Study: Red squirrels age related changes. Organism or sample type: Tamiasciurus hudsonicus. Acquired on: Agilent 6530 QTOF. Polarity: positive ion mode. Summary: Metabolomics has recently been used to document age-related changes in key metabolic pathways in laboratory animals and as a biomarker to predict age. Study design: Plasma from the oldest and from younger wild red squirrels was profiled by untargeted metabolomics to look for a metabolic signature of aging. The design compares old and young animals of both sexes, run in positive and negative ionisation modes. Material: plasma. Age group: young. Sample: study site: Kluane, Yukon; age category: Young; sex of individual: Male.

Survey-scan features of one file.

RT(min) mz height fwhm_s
0.73 137.029 3.7e4 2
0.74 162.110 2.1e4 8
0.89 118.086 8.9e5 7
0.89 72.081 6.8e5 6
0.92 130.050 7.9e4 4
0.93 204.123 1.9e5 4
0.95 130.086 5.3e5 5
0.95 84.081 4.3e4 5
0.96 152.061 3.0e4 2
0.97 204.063 2.3e4 9
0.99 160.096 5.4e4 5
0.99 305.207 2.4e4 5
0.99 150.058 4.8e5 5
0.99 133.032 7.4e4 6
0.99 104.053 4.3e4 6
0.99 159.023 4.1e4 13
1.02 159.016 4.5e4 2
1.03 291.228 9.7e4 7
1.04 146.117 1.5e6 7
1.10 137.046 2.5e5 11
1.10 318.118 1.9e4 13
1.11 159.028 3.5e4 5
1.11 123.055 1.9e4 7
1.22 130.052 5.6e4 6
1.24 129.053 1.2e5 12
1.29 153.041 2.7e4 7
1.30 160.097 3.4e4 10
1.34 182.081 1.4e6 6
1.34 165.054 2.2e5 6
1.34 136.075 1.1e5 6
1.41 276.101 5.9e4 10
1.54 132.102 3.5e6 15
1.54 86.097 1.6e6 16
1.54 154.084 3.6e4 14
1.62 133.105 2.6e5 13
1.62 559.152 8.6e4 19
1.62 291.070 5.5e4 20
1.65 218.139 7.9e4 7
1.72 131.076 1.3e5 6
1.83 153.065 5.5e4 12
1.87 284.100 2.7e4 6
1.88 137.046 8.2e5 6
1.88 269.089 3.4e5 6
1.88 537.171 1.6e5 4
1.93 162.059 4.7e4 9
2.14 169.047 5.1e4 12
2.24 209.092 7.6e4 9
2.24 192.065 2.2e4 9
2.33 173.078 3.3e4 11
2.57 166.052 3.2e6 8
2.57 120.048 6.8e5 8
2.57 188.033 4.0e4 7
2.57 149.026 2.7e4 8
2.57 131.016 2.0e4 8
2.58 146.083 2.1e4 8
2.85 232.155 4.1e4 15
2.90 247.025 2.0e4 11
3.04 180.063 4.2e4 9
3.04 158.081 2.4e4 8
3.08 202.144 3.5e4 7
3.08 146.118 2.4e4 7
3.15 382.180 3.3e4 6
3.31 166.084 3.0e4 8
3.31 144.102 1.9e4 8
3.38 220.118 6.8e4 8
3.38 242.100 4.6e4 7
3.46 141.959 2.0e4 61
3.53 157.084 1.9e4 6
3.67 196.097 3.1e4 8
3.68 189.070 5.6e5 7
3.68 409.188 8.4e4 6
3.68 207.220 7.1e4 5
3.69 205.098 2.5e6 7
3.69 188.071 1.1e6 7
3.69 227.080 4.9e4 8
3.83 215.097 2.6e4 5
3.84 139.073 2.0e4 5
3.90 157.084 3.3e4 5
3.96 220.120 2.6e5 4
4.10 304.104 3.8e4 10
4.11 309.060 3.2e5 8
4.11 163.016 2.0e4 11
4.16 244.155 3.2e4 6
4.20 247.144 5.7e4 6
4.36 293.064 2.3e4 8
4.48 147.058 2.3e4 6
4.59 114.092 2.9e5 5
4.59 136.074 1.9e5 6
4.59 227.176 6.2e4 4
4.59 249.158 4.3e4 4
4.66 246.170 2.3e4 5
4.69 151.073 2.1e4 5
4.71 261.145 2.1e4 6
4.93 202.048 1.3e5 6
4.93 180.066 1.1e5 6
4.93 105.034 3.4e4 6
4.96 261.041 2.2e4 5
5.34 125.986 2.9e4 160
5.36 263.118 5.3e4 4
5.36 261.124 4.0e4 4
5.47 121.051 1.3e6 6
5.47 139.062 1.3e6 6
6.50 160.134 3.4e4 5
6.79 197.116 9.9e4 5
6.83 446.230 3.0e4 4
7.47 242.176 4.2e4 5
8.31 251.103 3.5e4 5
8.31 273.085 2.0e4 5
8.67 329.139 6.4e5 5
8.67 715.275 4.0e5 5
8.67 283.134 3.3e5 5
8.67 311.129 2.8e5 5
8.67 369.132 1.9e5 6
8.67 285.149 1.7e5 6
8.67 267.139 1.0e5 6
8.67 364.176 9.3e4 6
8.67 343.155 5.0e4 5
8.67 712.264 4.2e4 5
8.67 239.143 4.0e4 6
8.67 265.123 2.3e4 5
8.68 539.193 2.1e4 6
8.68 366.127 1.9e4 6
9.08 384.166 5.7e4 5
9.08 406.148 2.3e4 4
9.08 331.155 6.5e4 5
9.08 303.160 4.5e4 5
9.08 371.147 3.2e4 4
9.08 366.192 2.0e4 4
10.24 185.115 6.1e4 5
10.38 229.141 2.0e4 5
10.42 164.107 9.8e4 5
10.42 186.089 4.6e4 5
10.96 211.094 5.3e4 6
10.96 171.102 2.2e4 5
11.15 223.095 2.7e4 8
11.32 217.048 2.1e4 5
12.86 215.104 2.9e4 5
13.45 236.129 1.9e4 5
13.74 133.065 2.4e4 6
13.75 246.022 2.0e4 6
13.75 230.050 2.0e4 6
14.05 363.218 1.4e5 5
14.05 385.199 4.7e4 6
14.09 211.131 7.3e4 19
14.70 475.195 2.1e4 5
14.78 358.260 2.6e4 4
14.80 213.147 2.1e4 6
14.85 192.139 5.3e6 6
14.85 214.121 5.8e5 7
14.85 405.253 5.6e5 5
14.85 383.271 3.2e5 4
14.85 119.050 4.0e4 6
15.22 253.142 2.5e5 5
15.22 213.149 1.0e5 5
15.22 155.571 2.9e4 6
15.22 231.160 1.9e4 5
15.34 362.255 3.8e4 5
15.44 158.154 2.4e4 6
15.71 179.107 5.1e4 6
15.76 437.218 3.7e4 5
15.76 477.210 3.6e4 5
15.93 277.142 3.1e4 5
15.93 255.160 2.2e4 5
15.96 437.217 2.6e4 5
15.96 477.210 2.6e4 5
16.01 266.174 1.3e5 5
16.01 244.192 1.2e5 5
16.01 226.181 8.4e4 5
16.31 228.196 3.6e4 6
16.31 282.205 3.4e4 6
16.31 250.178 1.9e4 6
16.32 141.959 4.4e4 703
16.40 573.231 2.4e4 4
16.40 551.249 2.0e4 5
16.51 281.212 2.2e5 5
16.51 479.226 1.9e5 5
16.51 457.244 9.1e4 5
16.51 248.099 2.8e4 6
16.64 409.164 2.1e4 5
16.83 175.112 7.2e4 5
16.92 457.244 2.1e4 5
16.92 479.226 2.1e4 5
17.11 267.157 3.2e4 5
17.46 300.200 2.2e4 5
17.54 195.102 2.5e5 6
17.54 167.070 3.1e4 6
17.61 386.291 2.7e4 5
17.80 273.148 2.7e4 4
17.80 251.164 2.0e4 6
17.83 344.281 3.1e4 5
17.94 550.315 9.3e4 5
18.09 550.315 9.0e4 5
18.15 239.162 3.8e4 5
18.16 552.330 3.6e4 6
18.33 337.106 4.6e4 5
18.34 239.163 2.1e4 5
18.52 538.281 4.3e4 8
18.53 554.247 2.1e4 7
18.54 498.290 7.2e4 8
18.54 480.279 3.6e4 8
18.58 454.245 8.8e4 6
18.59 459.201 2.3e5 5
18.59 437.206 1.7e5 5
18.59 137.060 1.2e5 5
18.59 415.213 9.3e4 5
18.59 432.239 4.4e4 5
18.59 313.093 3.1e4 5
18.59 261.186 2.9e4 5
18.60 302.216 4.0e4 5
18.60 238.088 2.8e4 6
18.61 550.315 2.0e4 5
18.78 237.148 2.0e4 5
18.92 358.297 2.3e4 5
19.02 580.370 3.2e4 6
19.02 249.183 1.0e5 5
19.02 191.180 4.7e4 5
19.02 209.191 3.5e4 5
19.02 135.117 2.3e4 5
19.03 223.206 2.7e4 5
19.18 276.197 1.9e4 5
19.28 249.183 8.5e4 5
19.28 191.180 4.0e4 5
19.28 209.191 2.9e4 5
19.29 223.206 2.2e4 5
19.43 461.216 3.1e5 5
19.43 439.234 1.3e5 5
19.43 137.060 1.2e5 5
19.43 456.260 9.8e4 5
19.43 263.201 4.9e4 5
19.43 899.441 3.9e4 4
19.43 239.095 3.2e4 6
19.43 403.213 2.4e4 5
19.43 313.092 2.1e4 5
19.43 458.213 2.0e4 5
19.44 418.318 2.2e5 5
19.47 299.201 3.4e4 5
19.66 333.205 2.0e4 10
19.68 534.320 2.3e4 5
19.69 445.332 7.0e4 5
19.69 503.335 5.2e4 5
19.77 331.189 3.0e4 5
19.84 534.320 3.4e4 7
20.00 536.335 2.4e4 5
20.03 481.354 5.5e5 5
20.03 503.336 2.1e5 5
20.03 983.682 1.4e5 4
20.03 565.306 2.8e4 6
20.11 534.319 2.9e4 5
20.14 333.205 7.7e4 5
20.14 311.223 3.0e4 5
20.14 293.212 2.7e4 5
20.21 281.174 2.8e4 5
20.26 335.220 4.5e4 6
20.36 303.208 4.6e4 4
20.40 337.236 3.6e4 4
20.54 179.143 2.3e4 5
20.63 365.137 2.3e4 8
20.75 567.164 9.6e4 5
20.75 545.182 3.6e4 5
20.77 333.206 2.3e4 9
20.81 301.142 1.1e5 4
20.81 279.161 2.8e4 4
20.86 289.155 6.7e4 5
20.87 267.173 4.0e4 4
20.88 335.126 6.4e4 4
20.97 301.142 1.5e5 4
20.97 205.086 2.0e4 4
20.98 279.162 3.4e4 4
21.23 293.210 3.1e4 5
21.27 356.281 6.1e4 4
21.28 265.178 3.4e4 4
21.29 339.251 2.0e4 4
21.34 347.220 4.5e4 5
21.38 372.347 2.0e4 5
21.41 400.343 2.5e4 3
21.47 269.209 3.8e4 4
21.56 339.196 1.9e4 4
21.58 349.235 8.3e4 6
21.58 325.238 4.8e4 5
21.58 313.235 2.5e4 4
21.58 347.220 1.6e5 5
21.59 279.232 3.7e4 9
21.59 426.359 3.2e4 4
21.60 317.210 7.4e4 4
21.60 295.226 4.6e4 4
21.65 468.309 6.7e4 4
21.65 490.291 2.4e4 4
21.67 319.225 5.2e4 6
21.67 84.960 3.7e4 417
21.70 317.209 9.9e4 3
21.70 295.227 7.1e4 4
21.70 279.231 3.2e4 11
21.71 335.220 1.4e5 4
21.71 518.325 1.1e5 4
21.71 277.216 2.7e4 4
21.72 540.307 4.5e4 3
21.73 232.169 2.9e4 4
21.75 429.297 3.6e4 4
21.77 125.987 9.4e4 418
21.79 309.204 2.3e5 3
21.79 199.169 2.7e4 3
21.79 143.960 2.0e4 36
21.82 415.283 1.9e4 4
21.83 321.241 1.0e5 4
21.83 380.257 7.5e4 4
21.83 343.224 2.5e4 3
21.83 280.159 6.7e4 4
21.83 239.132 3.1e4 3
21.83 327.151 2.4e4 4
21.84 339.159 5.5e4 4
21.84 439.310 2.4e4 3
21.85 347.220 7.6e4 4
21.86 385.203 1.3e5 4
21.86 363.221 9.0e4 3
21.86 400.379 2.6e4 4
21.87 518.325 8.5e5 4
21.87 278.640 7.6e4 3
21.87 537.300 2.7e4 3
21.88 540.308 4.4e5 4
21.88 482.325 4.1e4 3
21.88 504.307 1.9e4 3
21.89 319.225 4.8e4 8
21.92 782.426 2.5e4 3
21.95 373.236 2.4e4 3
21.96 84.960 3.2e4 5
21.97 125.986 8.4e4 5
22.01 520.341 2.0e6 4
22.01 542.323 5.1e5 3
22.01 279.648 1.2e5 4
22.01 539.313 5.8e4 3
22.01 798.978 2.6e4 2
22.01 288.634 2.5e4 4
22.01 801.986 2.0e4 3
22.03 544.341 3.6e5 4
22.03 482.326 3.5e5 4
22.04 478.294 1.1e5 3
22.04 504.307 8.9e4 4
22.04 566.323 7.4e4 4
22.04 568.339 3.8e4 4
22.04 260.640 2.7e4 4
22.04 291.648 2.3e4 4
22.04 500.278 2.1e4 3
22.06 385.293 2.2e4 5
22.07 502.294 5.6e4 3
22.08 143.959 2.6e4 11
22.08 184.986 2.1e4 11
22.09 321.241 1.4e5 3
22.09 429.320 9.0e4 4
22.09 416.374 8.3e4 3
22.09 246.185 3.9e4 3
22.09 337.236 3.5e4 3
22.10 473.346 1.0e5 4
22.10 281.248 3.4e4 3
22.10 468.390 2.7e4 4
22.11 517.372 5.0e4 4
22.12 542.323 6.2e5 6
22.12 279.648 9.6e4 2
22.12 539.313 8.6e4 3
22.12 288.634 2.2e4 3
22.13 798.977 3.6e4 3
22.13 548.299 2.6e4 5
22.13 520.341 4.0e6 5
22.16 544.341 6.4e5 4
22.16 568.340 4.8e4 4
22.16 283.263 2.7e4 5
22.17 997.626 8.8e4 3
22.17 566.322 7.1e4 5
22.18 478.295 2.5e5 3
22.18 502.295 7.3e4 3
22.18 500.276 3.4e4 4
22.18 323.256 2.7e4 9
22.18 973.624 2.5e4 3
22.19 496.341 1.2e6 3
22.19 518.323 2.4e5 4
22.19 991.673 1.3e5 3
22.19 527.310 2.6e4 3
22.20 267.647 4.4e4 3
22.21 508.340 5.0e4 4
22.22 393.232 2.9e4 3
22.23 415.214 1.3e5 3
22.23 281.211 4.1e4 3
22.25 331.225 9.5e4 3
22.25 546.357 6.5e4 4
22.25 309.242 4.2e4 3
22.25 143.959 2.8e4 6
22.26 125.986 6.9e4 5
22.26 387.251 3.0e4 3
22.26 84.960 2.6e4 5
22.26 184.985 2.5e4 6
22.27 650.401 4.1e4 4
22.27 672.384 2.9e4 3
22.27 321.241 2.3e4 4
22.28 650.404 3.2e4 4
22.28 267.648 9.4e4 3
22.28 276.634 1.9e4 7
22.29 518.323 6.4e5 6
22.29 515.313 8.2e4 6
22.29 762.977 4.0e4 4
22.29 524.301 2.9e4 3
22.31 496.341 4.0e6 5
